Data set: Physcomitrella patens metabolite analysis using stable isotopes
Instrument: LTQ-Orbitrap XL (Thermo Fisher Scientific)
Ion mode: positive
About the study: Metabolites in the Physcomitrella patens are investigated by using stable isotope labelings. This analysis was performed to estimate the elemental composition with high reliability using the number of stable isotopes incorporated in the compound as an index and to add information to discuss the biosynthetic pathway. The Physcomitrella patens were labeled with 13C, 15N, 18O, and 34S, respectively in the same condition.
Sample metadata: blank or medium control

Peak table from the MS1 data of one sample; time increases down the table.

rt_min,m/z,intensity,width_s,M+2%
51.36,690.479,7.7e3,75,-
51.36,659.529,7.3e3,48,-
51.36,718.474,6.6e3,66,-
51.40,645.514,7.4e3,16,-
51.40,586.343,7.2e3,189,-
51.40,464.359,7.0e3,27,-
51.45,584.420,1.6e4,160,-
51.45,568.442,1.4e4,54,-
51.45,378.249,8.9e3,611,-
51.45,668.619,8.9e3,72,-
51.45,498.328,6.4e3,35,-
51.45,618.385,6.3e3,19,-
51.49,532.355,1.4e4,83,-
51.49,490.374,1.3e4,37,-
51.49,176.101,1.2e4,495,-
51.49,650.411,9.9e3,98,-
51.49,633.477,9.8e3,37,-
51.49,631.461,9.6e3,145,-
51.49,198.130,9.3e3,13,-
51.49,592.370,9.2e3,150,-
51.49,504.426,9.1e3,27,-
51.49,210.131,9.0e3,198,-
51.49,704.532,8.9e3,143,-
51.49,776.553,8.2e3,191,-
51.49,598.380,7.5e3,16,-
51.49,570.473,7.1e3,72,-
51.49,670.598,6.5e3,48,-
51.54,690.516,1.2e4,80,-
51.54,634.416,6.2e3,21,-
51.54,572.416,6.1e3,43,-
51.58,690.443,1.8e4,80,-
51.58,448.382,1.5e4,137,-
51.58,746.563,1.3e4,37,-
51.58,464.374,1.3e4,40,-
51.58,774.537,1.3e4,152,-
51.58,534.400,1.1e4,40,-
51.58,610.625,1.1e4,338,-
51.58,804.547,1.1e4,140,-
51.58,612.359,1.1e4,178,-
51.58,568.530,9.9e3,296,-
51.58,528.302,9.5e3,155,-
51.58,731.571,9.4e3,40,-
51.58,730.510,9.4e3,24,-
51.58,616.614,9.2e3,90,-
51.58,603.430,7.6e3,16,-
51.58,643.588,7.1e3,30,-
51.58,700.609,7.1e3,19,-
51.58,508.348,7.0e3,30,-
51.58,762.562,6.9e3,35,-
51.58,624.557,6.9e3,127,-
51.58,538.359,6.9e3,21,-
51.58,754.620,6.1e3,16,-
51.63,480.390,1.8e4,45,-
51.63,774.594,1.8e4,19,-
51.63,673.508,1.5e4,56,-
51.63,572.452,1.4e4,384,-
51.63,550.629,1.3e4,281,-
51.63,648.432,8.3e3,16,-
51.63,646.416,7.4e3,29,-
51.63,592.460,7.3e3,13,-
51.63,293.112,6.9e3,32,-
51.63,606.385,6.5e3,24,-
51.63,658.208,6.4e3,19,-
51.67,474.379,1.1e4,64,-
51.67,718.547,9.9e3,22,-
51.67,570.437,7.4e3,40,-
51.67,584.489,6.4e3,38,-
51.72,508.457,1.4e4,24,-
51.72,628.551,6.7e3,51,-
51.72,560.343,6.1e3,19,-
51.76,492.463,1.8e4,46,-
51.76,415.390,1.7e4,19,-
51.76,702.536,1.5e4,80,-
51.76,758.542,1.0e4,99,-
51.76,466.265,8.2e3,113,-
51.76,531.445,8.0e3,30,-
51.76,474.343,7.7e3,35,-
51.76,379.361,6.6e3,19,-
51.76,746.506,6.5e3,27,-
51.81,734.469,1.6e4,14,-
51.81,432.369,1.2e4,11,-
51.81,750.413,1.1e4,362,-
51.85,492.390,1.1e4,30,-
51.85,443.374,7.4e3,16,-
51.90,620.401,8.4e3,128,-
51.94,788.553,8.4e3,180,-
51.94,464.359,6.4e3,16,-
51.99,504.390,1.1e4,35,-
51.99,732.599,9.4e3,183,-
51.99,710.630,7.4e3,72,-
51.99,784.667,6.9e3,40,-
51.99,724.645,6.8e3,24,-
52.03,399.395,1.5e4,16,-
52.03,464.431,1.4e4,27,-
52.03,622.562,9.4e3,63,-
52.03,586.343,8.3e3,16,-
52.08,643.633,1.6e4,155,-
52.08,703.519,9.2e3,82,-
52.08,540.463,6.9e3,73,-
52.12,848.573,1.7e4,50,-
52.12,876.605,9.5e3,61,-
52.12,670.401,7.3e3,68,-
52.12,668.583,6.6e3,48,-
52.12,632.401,5.9e3,21,-
52.16,422.290,1.6e4,13,-
52.16,550.504,1.5e4,119,-
52.16,650.484,1.3e4,55,-
52.16,198.135,1.2e4,26,-
52.16,716.568,1.2e4,218,-
52.16,612.556,1.1e4,370,-
52.16,616.515,1.1e4,67,-
52.16,863.593,1.1e4,43,-
52.16,613.515,9.5e3,26,-
52.16,532.385,9.4e3,273,-
52.16,448.254,8.9e3,265,-
52.16,604.478,8.4e3,148,-
52.16,718.547,8.2e3,16,-
52.16,748.484,7.8e3,45,-
52.16,743.623,7.4e3,29,-
52.16,820.542,7.2e3,39,-
52.16,732.563,7.0e3,13,-
52.16,727.628,6.9e3,79,-
52.16,560.416,6.8e3,42,-
52.16,188.615,6.3e3,39,-
52.16,348.238,6.2e3,37,-
52.16,504.353,6.1e3,21,-
52.16,804.585,5.5e3,32,-
52.21,738.625,7.2e3,195,-
52.25,574.395,1.2e4,157,-
52.25,584.525,7.6e3,50,-
52.25,718.474,7.5e3,29,-
52.29,890.620,1.7e4,63,-
52.29,590.427,1.6e4,90,-
52.29,544.385,1.0e4,21,-
52.29,472.400,1.0e4,31,-
52.29,443.374,7.6e3,39,-
52.29,640.588,7.4e3,41,-
52.29,456.369,7.2e3,24,-
52.29,566.318,6.5e3,16,-
52.29,936.343,6.0e3,23,-
52.34,512.431,1.0e4,87,-
52.34,542.442,9.7e3,242,-
52.34,484.436,9.4e3,58,-
52.34,592.515,8.3e3,33,-
52.34,652.391,8.2e3,379,-
52.34,576.447,6.0e3,44,-
52.38,620.437,1.4e4,66,-
52.38,676.500,8.9e3,96,-
52.42,472.453,1.5e4,31,-
52.42,788.304,7.2e3,65,-
52.42,742.656,6.4e3,28,-
52.42,770.615,6.0e3,31,-
52.46,420.405,1.7e4,20,-
52.51,556.276,1.6e4,34,-
52.51,524.416,1.4e4,26,-
52.51,485.432,1.2e4,41,-
52.51,458.421,1.1e4,36,-
52.51,758.541,1.0e4,21,-
52.51,544.421,9.8e3,218,-
52.51,473.427,9.7e3,15,-
52.51,628.551,7.1e3,36,-
52.51,743.623,7.0e3,13,-
52.51,670.598,6.6e3,28,-
52.55,726.514,1.9e4,69,-
52.55,588.484,1.8e4,41,-
52.55,666.603,1.6e4,421,-
52.55,444.405,1.6e4,41,-
52.55,478.353,1.6e4,10,-
52.55,704.495,1.5e4,187,-
52.55,682.598,1.4e4,316,-
52.55,626.572,1.3e4,367,-
52.55,438.379,1.2e4,42,-
52.55,198.138,1.1e4,126,-
52.55,346.222,9.3e3,131,-
52.55,758.615,9.2e3,28,-
52.55,188.637,8.9e3,34,-
52.55,465.334,8.6e3,18,-
52.55,188.629,8.4e3,47,-
52.55,188.631,8.3e3,36,-
52.55,188.620,8.0e3,39,-
52.55,689.504,7.9e3,23,-
52.55,188.626,7.8e3,52,-
52.55,188.623,7.7e3,39,-
52.55,188.634,7.5e3,41,-
52.55,596.525,7.4e3,34,-
52.55,188.639,7.4e3,41,-
52.55,188.617,6.6e3,23,-
52.55,596.489,6.4e3,28,-
52.55,182.985,6.4e3,18,-
52.55,436.291,6.4e3,20,-
52.55,188.641,6.2e3,33,-
52.55,430.280,6.0e3,31,-
52.55,792.424,5.8e3,20,-
52.55,471.452,5.8e3,13,-
52.59,600.484,1.4e4,362,-
52.59,500.468,9.6e3,39,-
52.63,1044.720,9.6e3,110,-
52.63,472.409,8.0e3,20,-
52.63,475.446,7.7e3,33,-
52.63,662.448,7.4e3,46,-
52.63,728.641,7.3e3,79,-
52.63,401.165,6.7e3,77,-
52.68,624.447,1.8e4,13,-
52.68,456.405,1.5e4,24,-
52.68,499.455,9.1e3,31,-
52.68,862.323,6.2e3,45,-
52.72,604.515,9.1e3,40,-
52.72,464.322,8.0e3,39,-
52.72,576.338,7.4e3,13,-
52.76,611.581,1.1e4,80,-
52.76,487.361,7.9e3,31,-
52.76,518.369,6.3e3,27,-
52.81,558.437,1.3e4,213,-
52.81,490.447,9.4e3,18,-
52.81,704.458,9.2e3,56,-
52.81,822.558,9.0e3,27,-
52.81,748.558,8.1e3,47,-
52.81,776.552,6.9e3,38,-
52.81,551.392,6.8e3,13,-
52.81,397.222,6.7e3,35,-
52.81,560.343,5.9e3,27,-
52.81,478.265,5.5e3,32,-
52.85,482.405,1.8e4,47,-
52.85,429.405,9.7e3,19,-
52.85,660.432,8.4e3,87,-
52.85,466.265,6.7e3,22,-
52.85,744.526,6.6e3,55,-
52.94,570.509,1.1e4,380,-
52.94,458.384,7.2e3,53,-
52.94,448.254,6.8e3,16,-
52.99,443.334,1.3e4,42,-
52.99,626.484,1.3e4,46,-
52.99,712.289,1.2e4,379,-
52.99,570.473,9.7e3,101,-
52.99,659.529,8.3e3,131,-
52.99,745.566,5.7e3,19,-
53.03,406.353,1.2e4,33,-
53.03,490.374,1.1e4,46,-
53.03,762.500,8.3e3,45,-
53.08,716.604,1.7e4,370,-
53.08,714.552,1.6e4,385,-
53.08,430.353,1.6e4,46,-
53.08,786.609,9.6e3,193,-
53.08,612.484,8.6e3,41,-
53.08,743.623,8.5e3,38,-
53.08,402.249,8.5e3,79,-
53.08,754.620,8.2e3,30,-
53.08,556.494,8.1e3,38,-
53.08,770.614,7.9e3,33,-
53.08,558.400,7.5e3,25,-
53.08,348.238,7.2e3,60,-
53.08,762.562,7.1e3,19,-
53.08,129.097,7.1e3,19,-
53.08,606.421,7.0e3,11,-
53.08,598.380,7.0e3,85,-
53.08,731.587,6.9e3,30,-
53.08,658.510,6.5e3,16,-
53.08,628.391,6.3e3,16,-
53.08,638.572,6.3e3,16,-
53.08,558.349,5.6e3,22,-
53.08,598.541,5.4e3,27,-
53.12,436.363,1.1e4,22,-
53.12,545.460,1.1e4,49,-
53.12,590.463,1.1e4,252,-
53.12,650.484,7.2e3,19,-
53.12,700.609,7.0e3,43,-
53.12,518.296,6.6e3,32,-
53.12,716.229,6.5e3,30,-
53.12,678.443,6.5e3,16,-
53.12,422.239,6.2e3,16,-
53.17,758.615,8.9e3,25,-
53.21,708.512,1.9e4,330,-
53.21,594.494,1.0e4,16,-
53.21,834.558,6.9e3,51,-
53.21,443.374,5.9e3,22,-
53.26,149.023,8.7e3,11,-
53.26,538.359,8.2e3,38,-
53.26,670.510,7.7e3,38,-
53.26,737.481,7.4e3,38,-
53.31,492.390,8.8e3,41,-
53.35,416.374,1.3e4,16,-
53.35,832.578,8.7e3,57,-
53.35,896.489,6.6e3,14,-
53.40,500.431,1.4e4,117,-
53.44,615.495,1.0e4,14,-
53.44,550.468,8.8e3,14,-
53.44,560.416,6.8e3,44,-
53.44,1008.364,6.7e3,16,-
53.44,500.395,6.0e3,25,-
53.49,475.320,1.2e4,16,-
53.49,618.494,1.0e4,365,-
53.49,476.322,8.5e3,205,-
53.49,466.265,7.0e3,16,-
53.49,822.558,6.5e3,33,-
53.53,1340.606,1.6e4,246,-
53.53,861.327,1.5e4,153,-
53.53,1193.718,1.4e4,24,-
53.53,744.583,1.4e4,24,-
53.53,1322.396,1.3e4,264,-
53.53,806.526,1.1e4,22,-
53.53,686.593,8.6e3,49,-
53.53,670.598,8.5e3,73,-
53.53,592.515,6.1e3,22,-
53.58,618.458,1.7e4,122,-
53.58,602.463,1.5e4,232,-
53.58,570.292,1.4e4,35,-
53.58,568.333,1.1e4,429,-
53.58,754.656,9.0e3,338,-
53.58,620.437,6.7e3,24,-
53.58,884.275,6.4e3,43,-
53.58,529.461,6.1e3,22,-
53.62,714.588,1.8e4,365,-
53.62,440.286,1.6e4,416,-
53.62,622.453,1.4e4,68,-
53.62,542.478,1.2e4,163,-
53.62,718.474,1.1e4,76,-
53.62,670.525,1.1e4,375,-
53.62,636.395,1.1e4,274,-
53.62,613.515,1.1e4,22,-
53.62,654.406,1.1e4,256,-
53.62,640.551,9.6e3,354,-
53.62,724.645,9.5e3,100,-
53.62,506.442,9.3e3,16,-
53.62,784.666,8.5e3,157,-
53.62,825.434,8.5e3,24,-
53.62,626.536,8.2e3,57,-
53.62,526.447,7.9e3,36,-
53.62,1264.588,6.4e3,22,-
53.67,530.405,1.0e4,128,-
53.67,530.317,9.9e3,251,-
53.67,672.525,8.4e3,14,-
53.67,718.620,6.7e3,22,-
53.72,976.621,1.7e4,19,-
53.72,528.462,1.6e4,194,-
53.72,788.552,1.2e4,68,-
53.72,698.557,1.1e4,274,-
53.72,378.249,1.1e4,279,-
53.72,518.405,1.0e4,98,-
53.72,468.281,9.5e3,243,-
53.72,528.302,8.8e3,124,-
53.72,624.359,8.4e3,57,-
53.72,768.672,8.0e3,57,-
53.72,504.353,7.4e3,60,-
53.72,592.333,7.3e3,33,-
53.76,596.364,1.6e4,367,-
53.76,700.557,1.5e4,30,-
53.76,668.619,1.0e4,216,-
53.76,477.471,9.0e3,49,-
53.76,798.682,9.0e3,30,-
53.76,362.217,8.7e3,114,-
53.76,507.481,8.5e3,49,-
53.76,631.461,8.5e3,54,-
53.76,532.312,7.7e3,131,-
53.76,732.563,7.4e3,24,-
53.76,582.348,6.4e3,27,-
53.81,470.420,1.5e4,30,-
53.81,410.275,1.2e4,954,-
53.81,572.416,1.1e4,57,-
53.81,603.430,1.0e4,68,-
53.81,402.249,1.0e4,186,-
53.81,498.327,9.8e3,120,-
53.81,506.369,9.1e3,14,-
53.81,523.361,9.0e3,16,-
53.81,594.436,8.7e3,14,-
53.81,953.544,8.4e3,14,-
53.81,636.468,8.4e3,19,-
53.81,576.410,8.1e3,41,-
53.85,504.390,1.8e4,19,-
53.85,726.624,1.7e4,362,-
53.85,524.343,1.4e4,248,-
53.85,910.701,1.2e4,251,-
53.85,554.354,1.2e4,400,-
53.85,554.317,1.1e4,482,-
53.85,598.380,9.3e3,175,-
53.85,558.349,7.5e3,41,-
53.85,703.628,6.7e3,30,-
53.90,500.307,1.8e4,247,-
53.90,520.312,1.6e4,426,-
53.90,700.572,1.5e4,372,-
53.90,728.604,1.5e4,370,-
53.90,515.442,1.3e4,11,-
53.90,540.499,1.2e4,62,-
53.90,484.312,1.2e4,264,-
53.90,628.500,1.2e4,27,-
53.90,590.463,1.1e4,43,-
53.90,1020.777,1.1e4,46,-
53.90,728.640,1.0e4,186,-
53.90,762.537,9.8e3,30,-
53.90,1008.364,9.5e3,82,-
53.90,791.249,8.0e3,22,-
53.90,628.551,7.8e3,63,-
53.90,474.306,7.7e3,35,-
53.90,634.452,7.6e3,30,-
53.90,474.379,7.0e3,71,-
53.94,656.531,1.9e4,24,-
53.94,747.545,1.8e4,150,-
53.94,575.471,1.2e4,24,-
53.94,540.462,1.2e4,131,-
53.94,746.578,8.2e3,193,-
53.94,498.452,8.1e3,62,-
